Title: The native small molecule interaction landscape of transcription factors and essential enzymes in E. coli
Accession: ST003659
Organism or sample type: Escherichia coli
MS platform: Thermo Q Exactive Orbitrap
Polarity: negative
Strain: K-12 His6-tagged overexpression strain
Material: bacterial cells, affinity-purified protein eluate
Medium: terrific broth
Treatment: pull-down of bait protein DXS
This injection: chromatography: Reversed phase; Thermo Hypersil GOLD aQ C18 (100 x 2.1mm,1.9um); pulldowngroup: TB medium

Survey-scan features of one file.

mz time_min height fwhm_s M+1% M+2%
410.742 0.96 2.1e5 5 - -
251.113 0.96 1.8e5 7 - -
157.050 0.96 1.8e5 7 - -
144.964 0.98 2.2e6 7 - -
198.892 0.98 1.2e6 5 - -
316.807 0.98 1.1e6 4 - -
256.851 0.98 8.3e5 5 - -
314.810 0.98 7.9e5 4 - -
258.848 0.98 7.8e5 5 - -
129.054 0.98 7.4e5 14 - -
200.889 0.98 7.4e5 5 - -
170.081 0.98 6.8e5 10 - -
296.844 0.98 6.6e5 4 - -
374.765 0.98 6.3e5 4 - -
298.840 0.98 6.2e5 7 - -
318.804 0.98 5.2e5 4 - -
257.875 0.98 5.1e5 4 - -
372.768 0.98 3.7e5 4 - -
376.762 0.98 3.7e5 4 - -
117.054 0.98 3.0e5 10 - -
110.035 0.98 2.9e5 8 - -
269.139 0.98 2.7e5 6 - -
260.845 0.98 2.6e5 4 - -
233.103 1.00 2.3e6 7 11 -
205.932 1.00 1.7e6 6 - -
270.932 1.00 1.4e6 5 - -
263.891 1.00 1.0e6 5 - -
304.857 1.00 8.7e5 5 - -
208.921 1.00 8.3e5 5 - -
303.884 1.00 7.9e5 5 - -
238.885 1.00 7.7e5 5 - -
273.920 1.00 7.4e5 5 - -
248.913 1.00 6.6e5 5 - -
253.072 1.00 5.9e5 8 - -
207.929 1.00 5.7e5 6 - -
306.854 1.00 5.3e5 5 - -
240.882 1.00 5.1e5 5 - -
272.929 1.00 4.5e5 5 - -
131.070 1.00 3.9e5 11 - -
362.815 1.00 3.8e5 4 - -
364.812 1.00 3.7e5 4 - -
266.880 1.00 3.4e5 4 - -
140.933 1.00 3.4e5 6 - -
142.948 1.00 3.0e5 4 - -
158.943 1.00 2.9e5 5 - -
151.039 1.00 2.7e5 8 - -
152.034 1.00 2.4e5 7 - -
126.091 1.00 2.4e5 8 - -
125.899 1.00 2.4e5 7 - -
381.119 1.00 1.8e5 5 - -
107.007 1.02 2.9e6 8 - -
245.925 1.02 1.7e6 6 - -
311.897 1.02 1.4e6 5 - -
286.891 1.02 1.4e6 6 - -
121.028 1.02 1.3e6 12 8 -
180.925 1.02 1.3e6 7 - -
351.890 1.02 1.2e6 6 - -
352.862 1.02 1.1e6 20 - -
310.924 1.02 8.1e5 5 - -
417.861 1.02 8.1e5 7 - -
376.896 1.02 8.0e5 5 - -
416.888 1.02 7.4e5 5 - -
246.898 1.02 7.2e5 7 - -
123.901 1.02 6.8e5 8 - -
157.086 1.02 6.8e5 12 - -
458.826 1.02 6.5e5 22 - -
220.918 1.02 6.4e5 7 - -
314.886 1.02 6.4e5 5 - -
457.854 1.02 5.9e5 5 - -
247.922 1.02 5.8e5 5 - -
523.826 1.02 5.5e5 6 - -
354.878 1.02 4.9e5 5 - -
182.922 1.02 4.7e5 7 - -
313.894 1.02 4.7e5 5 - -
288.888 1.02 4.3e5 6 - -
116.971 1.02 3.7e5 5 - -
118.950 1.02 3.5e5 13 - -
342.971 1.02 3.4e5 6 - -
212.000 1.02 3.4e5 6 - -
354.859 1.02 3.1e5 20 - -
420.850 1.02 3.0e5 5 - -
248.895 1.02 2.9e5 5 - -
394.851 1.02 2.5e5 5 - -
345.959 1.02 2.3e5 5 - -
152.977 1.02 2.2e5 8 - -
222.915 1.02 2.0e5 5 - -
277.972 1.04 1.5e6 8 - -
317.964 1.04 1.3e6 9 - -
280.960 1.04 1.1e6 9 - -
320.953 1.04 7.5e5 8 - -
564.791 1.04 5.9e5 6 - -
498.819 1.04 5.9e5 6 - -
670.755 1.04 5.6e5 6 - -
109.996 1.04 5.5e5 9 - -
294.976 1.04 4.5e5 7 - -
710.748 1.04 4.0e5 6 - -
283.949 1.04 4.0e5 9 - -
776.718 1.04 3.9e5 6 - -
629.791 1.04 3.7e5 6 - -
488.928 1.04 3.7e5 7 - -
448.935 1.04 3.6e5 7 - -
563.818 1.04 3.5e5 5 - -
297.964 1.04 3.5e5 7 - -
451.924 1.04 3.4e5 7 - -
382.964 1.04 3.2e5 5 - -
604.783 1.04 3.2e5 17 - -
334.969 1.04 3.0e5 7 - -
124.012 1.04 2.8e5 6 - -
385.952 1.04 2.6e5 6 - -
1134.603 1.04 2.2e5 14 - -
323.941 1.04 2.1e5 6 - -
500.816 1.04 2.0e5 5 - -
554.900 1.04 2.0e5 6 - -
337.957 1.04 2.0e5 6 - -
135.944 1.04 2.0e5 11 - -
252.965 1.05 4.7e6 9 - -
212.972 1.05 3.0e6 10 - -
215.961 1.05 1.8e6 13 - -
423.929 1.05 1.5e6 8 - -
383.936 1.05 1.2e6 8 - -
489.901 1.05 8.6e5 8 - -
386.925 1.05 8.1e5 9 - -
440.933 1.05 4.0e5 8 - -
429.906 1.05 3.5e5 10 - -
491.917 1.05 3.3e5 6 - -
378.922 1.05 3.2e5 10 - -
400.940 1.05 3.2e5 7 - -
469.171 1.05 2.6e5 5 - -
443.922 1.05 2.5e5 6 - -
295.946 1.05 2.3e5 9 - -
164.977 1.05 2.0e5 15 - -
135.044 1.07 1.5e7 8 9 -
143.107 1.07 1.7e6 10 - -
213.963 1.07 1.6e6 7 - -
157.122 1.07 1.2e6 20 - -
426.917 1.07 1.1e6 9 - -
269.970 1.07 1.0e6 10 - -
229.977 1.07 7.6e5 10 - -
292.958 1.07 5.5e5 9 - -
167.019 1.07 5.1e5 9 - -
184.097 1.07 5.0e5 12 - -
129.091 1.07 3.2e5 21 - -
169.032 1.07 2.7e5 5 - -
277.985 1.07 2.7e5 7 - -
506.904 1.07 2.4e5 7 - -
154.993 1.07 2.3e5 10 - -
150.988 1.07 1.8e5 8 - -
187.966 1.09 5.7e6 13 - -
358.930 1.09 4.5e6 8 - -
318.937 1.09 4.1e6 9 - -
424.902 1.09 3.3e6 8 - -
255.954 1.09 2.8e6 10 - -
571.831 1.09 2.6e6 9 - -
464.894 1.09 2.4e6 9 - -
321.926 1.09 2.3e6 10 - -
361.918 1.09 2.1e6 10 - -
427.890 1.09 2.0e6 10 - -
530.866 1.09 1.9e6 9 - -
823.753 1.09 1.7e6 8 - -
717.788 1.09 1.5e6 8 - -
570.858 1.09 1.4e6 8 - -
171.138 1.09 1.4e6 8 - -
636.830 1.09 1.1e6 8 - -
533.854 1.09 1.0e6 9 - -
398.922 1.09 8.5e5 8 - -
676.823 1.09 8.4e5 8 - -
573.847 1.09 8.3e5 9 - -
375.934 1.09 8.2e5 10 - -
995.688 1.09 8.0e5 8 - -
121.031 1.09 7.8e5 13 - -
335.941 1.09 7.8e5 10 - -
492.889 1.09 7.8e5 8 - -
639.819 1.09 7.4e5 8 - -
147.973 1.09 6.9e5 12 - -
324.914 1.09 6.9e5 13 - -
182.988 1.09 6.5e5 12 - -
858.718 1.09 6.4e5 8 35 56
851.747 1.09 6.2e5 7 - -
529.893 1.09 6.2e5 8 - -
745.784 1.09 5.8e5 8 - -
364.906 1.09 5.8e5 13 - -
679.812 1.09 5.7e5 9 - -
218.949 1.09 5.1e5 20 - -
910.206 1.09 5.0e5 7 - -
338.930 1.09 4.9e5 10 - -
115.075 1.09 4.8e5 13 - -
598.853 1.09 4.7e5 8 - -
127.000 1.09 4.6e5 12 - -
595.865 1.09 4.6e5 8 - -
532.882 1.09 4.6e5 8 - -
438.915 1.09 4.3e5 9 - -
963.188 1.09 4.3e5 6 - -
463.921 1.09 4.0e5 7 - -
547.870 1.09 3.8e5 7 - -
782.788 1.09 3.8e5 6 - -
803.755 1.09 3.7e5 7 - -
430.878 1.09 3.6e5 14 - -
232.965 1.09 3.5e5 10 - -
957.712 1.09 3.4e5 7 - -
877.220 1.09 3.2e5 7 - -
